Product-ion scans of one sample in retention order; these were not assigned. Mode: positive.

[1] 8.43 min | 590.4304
590.428;999 117.089;663 108.088;295 175.131;257 95.048;239 199.099;226 233.172;226 262.905;222 185.075;212 157.123;208 237.109;205 176.139;198 381.221;198 282.276;194 460.341;194 483.354;191 366.132;187 263.202;184 283.265;184 307.176;184 135.076;180 176.066;180 195.069;180 179.067;177 213.129;177 349.260;173 213.164;170 490.306;170

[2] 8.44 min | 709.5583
353.266;999 379.282;894 354.270;355 380.285;256 355.274;74 381.290;56

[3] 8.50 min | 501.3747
501.374;999 499.380;119 350.264;113 184.060;112 183.106;110 97.063;106 303.127;105 324.277;105 313.208;103 361.197;103 109.101;99 137.059;97 153.095;97 443.351;97 465.340;97 177.152;94 317.277;94 175.960;90 223.131;90 270.250;90 296.210;90 411.285;89 389.153;87 109.049;85 140.066;83 447.345;83 369.200;80 473.333;80

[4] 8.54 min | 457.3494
457.350;999 159.082;83 337.164;77 153.124;71 252.263;70 203.093;69 165.162;68 326.320;68 207.099;67 439.238;67 216.029;65 200.191;62 411.267;62 165.131;60 202.083;60 200.059;55 262.062;55 371.029;55 383.343;53 222.238;51 190.943;50 237.140;50 415.456;50 455.229;50 294.349;49 370.351;49 393.352;48 437.723;48

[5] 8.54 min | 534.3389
534.338;999 422.215;266 125.131;160 356.325;154 424.224;151 261.187;147 241.105;141 190.112;138 307.104;138 345.123;136 303.151;134 449.247;134 379.306;123 180.138;121 219.214;117 179.147;115 489.307;115 497.227;115 363.163;112 340.915;108 351.240;108 491.411;108 175.152;104 321.049;104 117.967;99 475.372;99 351.180;97 470.406;97

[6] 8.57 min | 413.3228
413.323;999 411.313;204 184.075;135 157.108;129 235.163;121 153.054;114 230.055;104 49.967;102 196.117;102 226.900;102 245.234;98 410.870;98 222.831;90 325.312;90 157.001;85 366.216;81 102.051;79 241.136;79 301.019;75 295.181;58 411.381;58 187.125;56 267.141;48

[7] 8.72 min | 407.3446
407.342;999 184.073;251 405.301;243 264.266;201 151.895;149 265.170;147 405.175;124 121.102;119 167.040;119 107.047;117 211.123;109 182.085;107 405.005;107 132.008;105 156.998;98 366.947;98 308.334;94 134.119;90 349.164;86 295.147;84 352.150;84 184.886;82 262.252;80 265.270;75 278.193;71 195.091;61

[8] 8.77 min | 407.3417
407.341;999 182.084;271 184.070;206 264.271;122 174.994;107 148.959;99 110.095;95 259.862;85 146.996;83 122.059;81 153.026;77 297.107;77 171.046;76 195.092;76 207.033;75 265.267;68 372.800;68 363.274;67 196.103;64 279.278;62 344.300;62 187.006;61 75.951;60 219.974;60 355.713;60 353.325;57 351.217;56 405.316;54

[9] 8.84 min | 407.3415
407.341;999 182.082;146 124.998;136 250.179;117 184.071;115 264.269;92 186.185;84 204.100;84 391.765;79 107.081;74 290.050;70 120.079;68 117.067;66 180.125;66 149.020;64 122.103;63 157.959;62 170.077;62 182.948;62 293.132;60 183.090;59 238.133;57 164.106;56 259.135;56 141.098;55 181.073;53 342.131;53 360.233;52

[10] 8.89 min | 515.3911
515.391;999 512.498;153 513.259;146 149.095;134 200.813;123 248.125;121 240.233;120 455.047;118 205.140;116 65.022;114 223.099;107 247.102;105 139.072;103 199.132;103 256.262;102 439.668;102 147.114;100 169.086;100 257.263;100 481.259;100 334.897;98 513.453;95 331.244;93 221.084;91 161.100;89 284.267;89 400.210;89 181.172;86

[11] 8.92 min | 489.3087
489.311;999 267.019;166 429.282;141 487.441;127 251.045;123 131.084;120 187.098;118 363.156;118 411.350;116 449.302;116 97.098;114 140.959;114 149.054;114 319.178;114 323.091;114 153.043;110 221.152;110 349.172;108 336.802;102 380.205;100 487.224;100 212.112;93 125.093;87 373.284;87 430.327;87 487.342;87 370.336;85 263.147;83

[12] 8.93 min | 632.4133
632.409;999 520.282;388 460.259;386 461.263;309 572.383;293 573.395;281 630.574;197 173.213;167 95.083;158 517.290;158 340.182;151 161.138;149 295.182;146 309.147;146 458.267;144 630.534;139 97.061;137 159.158;135 402.317;135 320.999;130 133.102;128 247.087;128 330.131;128 357.218;128 629.412;128 289.007;125 310.160;125 348.150;125

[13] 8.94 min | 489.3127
489.312;999 327.287;114 487.355;100 416.340;97 334.199;96 177.115;93 271.143;93 190.060;92 120.082;88 221.149;88 407.272;88 151.146;85 140.144;84 323.087;81 377.277;80 182.185;78 251.049;78 257.248;78 325.094;78 486.428;78 314.282;77 144.072;75 171.009;73 289.174;73 349.161;73 433.318;73 187.063;72 275.828;70

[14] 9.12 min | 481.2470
481.249;999 425.183;184 441.295;88 394.347;87 117.054;84 242.298;77 426.190;76 207.139;75 309.253;74 448.385;72 374.041;70 405.237;70 131.089;69 165.091;66 244.171;66 84.041;65 142.032;65 195.878;65 300.875;64 167.084;63 277.090;63 291.115;63 479.343;63 145.096;62 404.203;61 465.358;59 419.310;58 467.105;58

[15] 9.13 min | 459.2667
291.079;999 403.204;679 404.203;368 347.142;335 348.148;193 197.073;162 229.116;160 129.053;158 329.131;149 412.330;142 189.012;140 347.217;140 239.242;136 292.089;136 263.044;129 404.089;127 404.249;127 385.195;125 183.002;123 368.209;116 133.060;114 251.043;114 293.085;112 317.295;110 387.230;110 457.291;110 457.321;110 405.201;105

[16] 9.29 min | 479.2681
479.269;999 233.059;200 404.137;185 239.048;174 186.957;155 367.179;150 121.097;147 131.082;147 184.890;147 116.071;145 124.075;143 174.051;143 138.904;138 159.118;136 165.096;136 403.234;133 93.064;128 472.802;126 441.291;124 163.114;117 133.104;114 477.234;114 326.188;109 412.956;109 278.691;107 291.087;102 242.286;100 281.095;100

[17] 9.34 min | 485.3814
485.382;999 105.069;161 207.242;129 225.074;124 165.085;120 192.107;120 153.095;118 125.076;116 117.088;115 228.256;105 197.034;103 457.310;102 120.076;96 315.153;94 178.161;90 192.077;90 282.316;90 264.229;87 275.095;85 311.259;85 483.367;85 386.374;83 124.086;81 207.059;81 470.424;81 259.174;74 448.267;74 232.104;72

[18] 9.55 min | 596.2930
596.292;999 310.309;469 311.293;246 537.301;230 497.278;209 217.083;175 309.329;164 538.299;150 246.091;148 85.061;146 561.615;146 266.249;139 184.068;123 579.334;123 173.017;121 441.257;118 471.493;118 347.302;114 515.323;114 380.302;112 401.249;112 83.082;109 452.286;109 297.128;107 333.193;107 140.066;105 281.285;105 594.580;105

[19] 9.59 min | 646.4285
646.429;999 280.155;275 586.408;255 264.267;217 474.279;192 234.146;144 644.411;124 534.301;116 391.220;99 587.415;97 207.138;96 223.094;94 260.161;90 281.151;88 225.116;87 216.097;86 265.276;80 535.307;80 228.145;79 252.279;74 475.287;74 644.588;72 237.143;70 472.263;70 115.077;66 89.062;63 214.111;63 422.173;63

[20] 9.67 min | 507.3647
507.364;999 195.102;130 433.372;123 103.073;120 314.274;120 223.102;117 392.269;117 110.068;113 383.457;113 137.099;112 316.273;112 335.243;112 313.275;110 323.175;107 376.949;107 313.190;105 109.103;103 132.103;103 81.067;102 110.108;102 206.196;102 205.124;100 465.298;98 261.258;97 213.147;95 314.984;95 443.322;92 174.148;90

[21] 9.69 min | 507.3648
507.364;999 313.273;561 195.099;289 251.124;219 87.110;200 350.335;194 81.068;192 193.164;189 84.074;175 184.073;167 173.121;165 93.066;162 113.100;162 323.189;162 174.074;159 231.145;159 314.264;159 463.354;157 254.250;154 420.324;154 464.352;154 209.155;151 505.385;149 273.242;146 337.204;143 239.238;140 132.103;138 252.162;138

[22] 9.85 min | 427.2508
179.000;999 228.999;719 213.004;638 197.011;600 214.988;517 231.002;478 180.980;475 194.994;459 281.069;459 427.248;454 198.994;390 164.987;331 247.064;331 215.991;322 196.975;320 195.996;262 329.146;253 210.991;241 265.070;218 247.015;206 214.007;190 165.987;183 181.983;181 241.016;181 180.004;179 104.985;174 297.059;167 183.992;162

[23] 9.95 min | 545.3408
363.169;999 307.108;659 377.188;583 419.232;336 251.048;225 308.109;222 364.173;197 321.124;193 227.046;175 433.245;159 265.060;146 431.232;125 475.297;120 489.316;108 489.297;103 288.175;102 355.376;102 296.166;96 124.891;93 282.016;91 404.190;91 443.278;91 151.075;88 309.273;88 379.256;88 303.227;87 339.097;85 346.225;85

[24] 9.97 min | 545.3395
363.171;999 307.111;738 419.231;291 377.185;283 433.254;273 252.047;209 251.044;201 489.308;185 84.041;140 543.486;134 123.116;132 176.140;128 227.050;128 87.051;126 256.161;126 137.059;122 174.146;122 375.226;120 153.127;116 258.227;116 307.075;116 91.052;114 201.087;114 266.074;114 429.231;114 487.313;114 320.113;112 308.112;110

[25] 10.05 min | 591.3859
310.310;999 591.385;744 229.067;226 327.334;218 211.059;211 286.137;189 481.279;185 213.075;172 419.253;159 589.364;157 224.193;135 308.287;124 193.048;120 179.134;118 222.034;115 195.050;113 229.095;113 315.178;109 123.045;107 137.058;107 209.915;105 525.474;105 216.068;104 282.303;104 311.316;104 170.070;102 255.119;102 285.136;102

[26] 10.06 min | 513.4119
513.412;999 457.285;125 401.224;93 283.261;82 470.320;73 345.166;66 336.808;64 192.146;62 173.090;55 207.136;55 133.081;54 149.095;54 213.109;51 194.201;48 342.161;47 458.276;47 99.047;46 115.073;46 427.819;46 206.090;45 458.289;45 496.457;45 318.795;44 212.199;44 385.269;42 101.023;41 426.788;40 471.316;40

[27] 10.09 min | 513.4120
513.413;999 471.376;58 401.213;39 283.268;38 132.081;33 257.251;32 505.243;32 282.283;30 493.843;30 253.094;28 493.437;28 101.067;27 496.448;27 470.363;26 95.085;25 345.179;25 471.247;25 499.452;25 89.056;24 195.180;24 402.247;24 137.092;23 256.277;23 511.380;23 229.191;23 346.159;23 123.114;22 129.098;22

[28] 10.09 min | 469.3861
469.386;999 107.084;30 257.924;28 311.290;28 290.318;28 466.436;26 207.099;25 109.099;25 217.200;25 374.845;24 226.287;24 357.388;23 312.308;23 269.904;22 465.774;21 310.257;21 271.153;20 467.281;19 283.309;19 443.256;18 126.092;18 221.203;18 227.204;18 319.317;18 386.394;18 270.247;17 318.827;17 93.064;17

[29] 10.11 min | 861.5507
471.237;999 527.300;957 415.177;803 581.239;482 528.306;472 563.223;333 619.293;307 416.178;304 583.362;257 731.416;242 472.241;231 675.353;173 693.374;161 473.241;142 584.358;114 676.355;108 637.301;99 582.243;95 620.295;90 861.551;87 638.298;87 529.309;75 733.414;73 362.222;69 858.521;68 377.918;67 564.231;65 233.168;64

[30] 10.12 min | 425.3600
425.359;999 46.026;55 70.926;50 130.121;48 211.132;48 165.988;47 375.199;44 96.045;41 275.277;41 334.312;41 394.185;41 313.275;40 365.201;40 183.101;39 367.248;39 151.148;38 233.989;38 147.119;37 129.951;35 171.111;34 299.153;34 159.115;33 149.098;33 318.798;33 175.139;32 378.328;32 287.274;29 303.259;29

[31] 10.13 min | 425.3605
425.360;999 353.210;61 90.976;57 81.074;52 95.087;52 111.114;52 362.343;52 363.361;52 250.986;49 131.084;47 226.217;47 201.163;46 359.171;45 380.004;44 410.343;42 418.163;40 123.118;39 262.216;39 100.021;38 126.885;38 149.134;37 251.049;35 132.980;34 175.157;34 219.170;34 326.655;32 324.325;32 381.311;32

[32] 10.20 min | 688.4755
688.479;999 629.454;159 551.508;149 628.446;142 589.515;138 269.102;133 686.463;111 184.076;103 109.103;102 86.043;101 685.428;96 401.332;94 324.141;93 549.490;93 145.100;92 244.133;89 313.284;88 268.198;86 497.316;85 206.147;81 308.151;81 377.184;81 96.859;80 171.069;80 187.928;80 208.910;80 275.174;80 322.343;80

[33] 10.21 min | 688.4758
688.472;999 628.455;168 686.454;150 576.349;142 591.516;110 262.152;109 686.528;97 253.110;96 308.147;95 175.135;92 290.142;88 133.087;87 305.197;87 629.575;87 631.468;87 312.178;86 197.084;85 184.073;82 631.424;82 685.427;82 206.084;80 551.504;76 403.266;73 685.524;73 239.242;72 269.103;72 271.117;72 306.163;72

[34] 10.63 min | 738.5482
738.549;999 184.074;311 736.488;160 735.453;117 157.123;99 185.076;88 735.571;81 619.530;80 368.358;78 735.524;60 514.255;52 736.585;51 282.280;51 482.394;51 299.064;49 466.336;47 164.000;47 373.165;47 137.073;45 555.574;45 736.993;45 313.264;44 620.537;44 311.290;43 626.848;43 127.143;42 733.058;42 135.116;41

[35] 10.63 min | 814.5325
203.128;999 87.041;923 200.119;755 814.529;667 229.138;579 261.166;341 287.188;332 88.047;302 233.173;293 631.385;281 417.243;263 316.697;247 812.065;247 264.181;232 204.143;220 201.129;217 145.087;208 457.285;208 215.154;193 184.075;190 302.218;184 291.213;172 316.209;172 346.221;172 157.120;169 175.133;169 235.158;169 767.445;169

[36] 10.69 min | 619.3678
540.006;999 619.364;750 393.969;603 264.266;555 477.989;533 558.016;320 457.971;313 455.992;269 282.278;264 415.974;257 475.990;249 540.995;195 490.358;193 362.306;190 291.969;181 212.926;176 510.268;173 285.303;169 333.945;169 560.522;169 291.938;166 313.278;164 248.987;161 470.724;156 583.686;154 184.961;149 182.974;147 540.059;144

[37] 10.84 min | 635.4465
635.447;999 264.269;594 523.327;449 633.435;374 265.273;301 282.277;275 521.313;257 438.281;200 121.062;197 533.440;179 108.084;169 355.088;169 589.454;166 250.246;164 317.037;164 199.082;158 632.475;158 353.277;153 411.187;153 268.160;150 252.263;148 270.303;145 455.458;145 632.420;145 312.333;140 95.083;138 211.204;138 283.277;138

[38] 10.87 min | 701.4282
701.426;999 264.266;326 252.267;124 520.499;114 168.102;108 503.492;105 135.120;102 251.092;102 545.411;99 109.100;98 316.205;96 118.904;91 588.903;91 255.150;86 429.791;86 623.865;86 319.075;83 537.519;83 556.192;83 117.099;82 203.118;82 284.300;82 422.303;80 611.170;78 645.546;78 601.503;76 649.417;76 305.228;75

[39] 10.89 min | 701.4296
701.425;999 264.268;275 265.264;104 266.278;70 314.201;69 656.591;69 605.549;68 95.085;65 475.381;63 265.228;62 266.025;61 332.182;61 146.024;59 520.511;59 649.403;59 163.061;57 502.493;57 587.578;57 282.269;56 354.324;56 472.339;56 598.591;56 632.403;56 586.398;55 421.254;54 239.226;53 331.150;53 594.416;53

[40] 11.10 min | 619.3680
540.009;999 619.367;777 455.987;318 558.007;240 617.470;204 616.572;199 573.365;191 107.042;181 125.991;181 413.973;168 475.992;157 313.184;152 185.944;150 248.975;150 248.925;145 391.250;145 477.988;142 225.985;139 411.979;139 617.621;137 493.998;134 228.968;132 264.268;132 313.944;132 559.544;132 541.372;129 142.118;126 420.268;124

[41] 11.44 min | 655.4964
264.123;999 432.234;678 236.122;621 546.377;528 227.086;464 97.104;457 175.144;450 254.142;442 316.272;407 653.436;407 89.043;400 165.121;392 264.203;378 511.333;378 595.497;378 212.097;371 652.623;371 189.074;357 205.175;350 104.969;342 163.114;342 384.149;342 277.186;328 317.214;321 434.249;321 269.098;314 496.270;314 521.406;314

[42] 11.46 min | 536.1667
299.059;999 282.281;487 299.308;413 300.309;318 504.113;305 359.026;268 344.978;241 264.266;237 149.043;233 263.252;226 262.249;222 281.048;206 416.044;189 252.271;182 281.292;182 489.811;178 336.799;173 168.059;171 223.063;169 492.999;167 503.105;167 371.168;158 534.446;151 533.411;149 299.275;147 283.283;145 88.057;140 280.865;136

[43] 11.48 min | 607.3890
495.264;999 439.203;313 551.319;298 383.144;276 604.405;252 496.273;246 497.272;222 552.335;202 605.427;200 308.317;155 138.066;148 496.182;139 175.036;126 605.462;126 187.150;122 117.903;118 268.775;115 107.964;113 193.053;111 269.254;111 284.273;111 475.280;111 590.472;111 440.211;107 441.186;107 251.049;100 277.219;100 486.831;100

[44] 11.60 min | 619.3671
540.008;999 619.366;828 477.992;491 264.266;438 559.019;245 434.034;222 573.355;222 264.294;219 392.021;216 471.243;210 268.262;195 539.924;186 324.284;180 282.293;171 374.964;165 574.360;165 291.945;163 171.142;160 105.984;157 415.967;157 573.388;157 196.003;151 493.989;151 495.271;151 536.139;151 166.127;145 497.853;145 253.287;142

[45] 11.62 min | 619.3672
619.366;999 393.971;438 540.004;404 264.266;242 558.029;225 413.986;206 415.971;196 477.997;196 265.262;189 117.093;175 617.447;172 605.610;162 519.574;151 227.995;149 438.268;149 280.266;137 573.345;135 351.948;133 533.353;133 334.112;116 602.020;114 243.290;111 476.007;111 337.368;109 355.267;109 417.351;109 225.224;107 511.244;107

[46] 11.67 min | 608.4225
608.420;999 283.282;246 299.308;185 283.259;182 377.358;178 153.014;169 129.071;152 477.295;152 606.377;152 605.568;149 495.272;146 149.056;143 327.341;140 605.346;136 457.272;130 310.305;126 405.284;126 605.426;123 590.637;117 461.323;114 403.901;107 203.124;101 551.323;91 325.280;88 563.520;88 415.059;84 391.328;81 523.411;62

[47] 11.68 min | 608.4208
608.425;999 588.389;144 371.175;142 159.118;125 421.422;107 268.313;103 436.315;103 452.232;97 303.093;94 482.962;94 606.326;94 280.293;92 167.048;88 554.395;88 310.316;84 387.998;84 605.401;84 279.322;82 87.044;80 203.125;80 283.266;79 138.069;77 422.995;77 168.000;73 456.002;73 191.026;71 383.150;69 606.425;69

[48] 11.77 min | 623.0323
540.005;999 623.032;866 477.990;565 475.985;525 558.020;411 264.268;364 393.977;301 619.369;297 248.940;261 596.415;241 108.864;237 455.982;237 621.410;221 331.959;217 165.162;211 281.262;204 619.554;197 101.077;184 417.266;184 539.407;184 158.862;181 168.002;181 248.918;181 415.983;181 621.292;181 331.215;177 333.854;177 338.351;177

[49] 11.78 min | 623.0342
623.033;999 540.005;444 477.996;415 264.266;400 353.960;285 620.361;250 541.005;221 558.021;218 413.976;209 393.968;201 377.003;194 87.042;167 269.940;164 348.990;162 411.981;162 427.355;157 326.170;152 279.049;147 619.369;147 261.181;142 270.983;142 402.113;140 619.411;140 253.110;138 308.376;138 218.132;135 265.272;135 292.925;135

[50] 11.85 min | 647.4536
608.420;999 535.332;594 591.398;516 609.424;506 647.445;398 577.506;279 264.268;219 645.500;205 645.534;191 197.082;161 610.438;154 341.206;145 592.388;143 644.531;143 609.522;136 252.273;134 255.212;131 262.251;131 608.345;131 537.331;129 392.345;124 644.482;124 297.225;122 395.224;122 404.238;122 592.055;122 242.296;120 508.350;120

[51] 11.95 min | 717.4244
497.280;999 193.161;266 498.285;235 497.343;195 609.425;179 545.403;172 496.271;165 151.107;155 606.558;153 247.165;150 476.492;143 355.290;141 405.329;139 577.522;139 578.514;139 306.960;134 87.042;132 152.113;132 203.127;129 233.171;129 116.080;127 533.321;127 421.365;125 117.084;122 346.318;115 434.759;115 515.293;115 278.183;113

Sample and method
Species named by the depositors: Homo sapiens
Acquired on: maXis
Preparation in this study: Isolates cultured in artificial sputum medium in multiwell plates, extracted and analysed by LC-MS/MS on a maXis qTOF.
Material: culture
Medium: artificial sputum medium
Title: CF Strains ASM Media
Repository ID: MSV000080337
